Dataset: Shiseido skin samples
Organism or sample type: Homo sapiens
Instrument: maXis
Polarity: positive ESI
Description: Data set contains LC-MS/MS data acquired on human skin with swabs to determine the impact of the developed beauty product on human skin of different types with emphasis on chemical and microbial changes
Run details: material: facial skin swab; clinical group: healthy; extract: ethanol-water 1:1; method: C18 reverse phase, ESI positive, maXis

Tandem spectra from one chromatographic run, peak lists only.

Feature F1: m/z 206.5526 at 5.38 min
Peak m/z = 105.0310,197.0090,178.9977,106.0371,204.0432,105.0685,195.0438,204.9967,188.9689,105.0525,162.9546,118.0364,161.0256,105.1441,180.1126,105.8752
height = 999,221,207,127,117,103,93,89,87,75,66,59,53,35,27,23

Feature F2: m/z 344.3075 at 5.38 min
Peak m/z = 308.2934,105.0315,309.2975,344.3108,308.1742,290.8953,161.0956,149.0577,239.9170,306.2751,209.1860,242.2412,255.1812,278.2880,205.0987,335.1186,326.9545,263.3028
height = 999,362,264,264,253,217,200,186,157,151,145,143,131,131,118,106,82,37

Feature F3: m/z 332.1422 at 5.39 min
Peak m/z = 149.0586,150.0625,105.0323
height = 999,102,35

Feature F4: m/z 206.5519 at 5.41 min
Peak m/z = 105.0329,106.0350,160.9919,204.0607,197.0154,104.9769,105.0618,179.0002,155.0168,195.1277,195.0436,89.0393,197.2209,177.8402
height = 999,473,320,182,171,170,152,152,147,134,89,85,52,27

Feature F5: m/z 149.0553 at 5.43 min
Peak m/z = 111.9550,105.0273,131.9784,88.9767,130.9598
height = 999,662,602,217,169

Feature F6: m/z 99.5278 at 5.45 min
Peak m/z = 79.0184,97.0257,88.0194,87.0023,91.0256
height = 999,885,674,611,599

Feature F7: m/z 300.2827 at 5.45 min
Peak m/z = 282.2799,252.2686,283.2786,264.2702,265.2660,253.9300,253.2607,81.0757,258.1550,261.9115,212.1862,254.2859,189.1131,203.1180,179.2042,121.0988
height = 999,125,124,42,31,31,30,29,28,27,27,26,26,25,23,21

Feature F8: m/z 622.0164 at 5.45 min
Peak m/z = 540.0059,393.9744,103.0752,309.9497,133.0849,289.9386,177.1099,147.1005,411.9861,373.2186,228.9103,161.1144,399.8519,477.9940,413.9779,391.9702,439.8490,198.0945
height = 999,618,486,464,403,396,384,366,345,328,294,275,251,247,243,239,239,234

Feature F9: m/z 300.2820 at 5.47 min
Peak m/z = 282.2788,283.2803,252.2745,211.2075,113.0991,239.2395,254.9182,245.2246,282.1069,253.2648,265.2516,249.1091,117.0573,264.2642,98.0952,123.1133,282.0040
height = 999,306,155,67,55,52,50,50,45,43,43,39,35,32,31,29,24

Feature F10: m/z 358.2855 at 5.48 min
Peak m/z = 104.0679,341.1305,313.2165,190.9515,325.2566,122.0802,338.8651,293.0602,154.9295,280.9254,195.1416,305.1202,312.8885,323.1146,340.2892,251.2322,298.8533,257.1396
height = 999,481,288,283,265,263,248,208,203,193,190,185,183,180,165,160,160,153

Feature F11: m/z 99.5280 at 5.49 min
Peak m/z = 79.0163,97.0277,80.9978
height = 999,799,618

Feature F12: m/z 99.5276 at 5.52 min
Peak m/z = 91.0285,79.0182,88.0242,90.0151,97.0265
height = 999,756,475,406,295

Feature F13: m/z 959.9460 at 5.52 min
Peak m/z = 813.3068,641.6544,130.0731,439.2684,239.0549,674.8796,953.5959,200.0164,930.5116,872.9962,497.7675,801.6921,957.3922,134.0820,370.2378,957.5521,133.0829,482.2508
height = 999,945,930,807,715,699,692,661,646,630,592,592,584,569,561,531,523,500

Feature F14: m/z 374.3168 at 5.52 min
Peak m/z = 255.2332,261.9270,256.2441,172.9523,151.0149,221.1259,291.1112,260.1256,317.1438,178.1320,180.9987,356.7027,293.8660,353.1711,372.1874,239.0352,356.0807,247.2245
height = 999,225,185,174,168,151,130,129,127,124,117,114,104,103,101,98,96,86

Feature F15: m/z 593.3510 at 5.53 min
Peak m/z = 535.3134,205.1445,265.1586,362.0438,580.9293,329.1624,446.0040,524.2502,103.0743,80.0518,330.2184,430.3405,505.8414,353.1727,103.0904,401.2532,292.2191,209.1244
height = 999,953,893,847,795,772,772,741,734,711,711,704,704,689,681,651,643,636

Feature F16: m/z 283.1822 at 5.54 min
Peak m/z = 223.2029,228.1177,267.1534,261.9177,276.9501,281.2213,207.1390,264.9102,279.9494,151.9069,270.1279,281.1282,196.0721,267.0557,231.9320,279.1048,225.9500,279.9189
height = 999,971,738,719,682,682,663,663,654,626,626,626,570,570,532,504,429,140

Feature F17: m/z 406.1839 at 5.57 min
Peak m/z = 388.1857,390.1818,259.0023,381.1862,389.1768,312.2159,272.0901,251.9988,404.3115,250.2111,368.8784,160.0570,286.8345,276.1456,385.0542,357.1892,350.8466,289.1998
height = 999,173,145,140,134,114,104,98,96,94,93,91,86,85,84,81,80,79

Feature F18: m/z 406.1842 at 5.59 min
Peak m/z = 388.1832,389.1832,268.2612,312.2291,390.1815,287.1895,290.9125,278.0388,354.4162,397.1876,336.0995,106.0692,232.0148,250.8635,372.2046,388.2466,274.0365,388.8895
height = 999,217,124,109,109,106,91,90,86,85,83,76,76,74,74,74,72,72

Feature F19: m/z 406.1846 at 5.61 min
Peak m/z = 406.1906,388.1813,389.1892,312.2199,390.1786,268.2580,388.8902,404.2722,193.9742,236.9902,274.1023,354.0967,99.0440,113.0576,294.2061,362.1217,195.9921,323.0400
height = 999,423,129,44,43,42,37,34,28,27,26,26,25,25,24,24,24,23

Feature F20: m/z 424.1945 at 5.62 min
Peak m/z = 406.1920,388.1812,407.1949,320.2978,386.0627,405.1591,418.0310,381.9929,309.0380,140.0615,321.2949,294.2163,413.7282,321.1479,349.1964,388.8926,251.1641,285.1045
height = 999,368,200,81,61,59,49,45,43,41,41,40,40,37,35,35,34,34

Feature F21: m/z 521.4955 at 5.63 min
Peak m/z = 507.4979,386.4022,519.3226,498.5023,247.9359,508.0063,445.5005,117.0924,307.1592,361.8135,210.1214,451.4858,227.1266,436.4447,472.8183,307.2092,511.9417,143.0892
height = 999,336,319,316,299,296,286,260,255,248,240,240,233,230,230,228,228,223

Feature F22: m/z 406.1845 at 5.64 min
Peak m/z = 388.1828,389.1811,398.7206,281.8972,357.2260,389.3103,363.3582,274.1153,251.1563,168.9659,310.2055,391.7424,188.1433,232.9382,268.2701,332.2560,135.0009,383.8561
height = 999,219,195,186,186,182,175,167,154,150,150,149,145,141,134,128,126,124

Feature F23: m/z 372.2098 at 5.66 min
Peak m/z = 162.0181,268.2607,180.0265,133.0842,201.0420,250.1842,254.2715,113.1319,147.0585,113.0890,245.0930,311.1234,316.0995,355.9430,172.9407,287.1098,345.1458,342.0863
height = 999,778,385,376,376,368,368,330,297,289,242,234,226,222,213,213,205,75

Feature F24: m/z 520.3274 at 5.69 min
Peak m/z = 507.4912,184.0717,185.0848,177.1095,168.9773,503.3365,508.5011,434.9472,273.8412,517.3047,433.4768,509.0137,492.9445,345.1547,507.9979,395.4868,398.0706,427.9464
height = 999,924,527,303,245,239,224,214,210,208,205,203,195,185,185,179,162,160

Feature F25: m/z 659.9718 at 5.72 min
Peak m/z = 89.0626,573.4365,233.1324,290.1845,146.0911,547.7351,462.1948,469.2969,287.0915,478.3423,428.2563,245.0664,268.9594,338.9229,602.5182,281.1867,510.4360,658.4078
height = 999,447,355,348,341,341,338,327,324,310,295,292,289,289,289,278,278,278

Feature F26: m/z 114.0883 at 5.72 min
Peak m/z = 114.0878,114.0547
height = 999,147

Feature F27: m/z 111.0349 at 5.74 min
Peak m/z = 88.0210,100.0341,96.0087,99.0105,97.0260,79.0162
height = 999,339,215,208,197,194

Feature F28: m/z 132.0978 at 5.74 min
Peak m/z = 86.0972,90.9449,113.9634
height = 999,617,217

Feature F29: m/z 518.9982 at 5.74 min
Peak m/z = 507.4942,498.4888,516.5001,508.0064,319.9268,498.6816,297.0581,442.9950,178.1248,343.0799,517.3244,104.0753,507.1230,89.0577,442.4918,344.0963,250.9084,463.1432
height = 999,524,411,384,243,241,211,198,182,182,173,170,164,159,159,157,154,154

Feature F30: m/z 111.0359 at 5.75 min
Peak m/z = 88.0220,97.0276,83.0597,91.0237,100.0344,108.9509,79.0196,89.0228,98.9070
height = 999,958,584,569,338,266,246,154,108
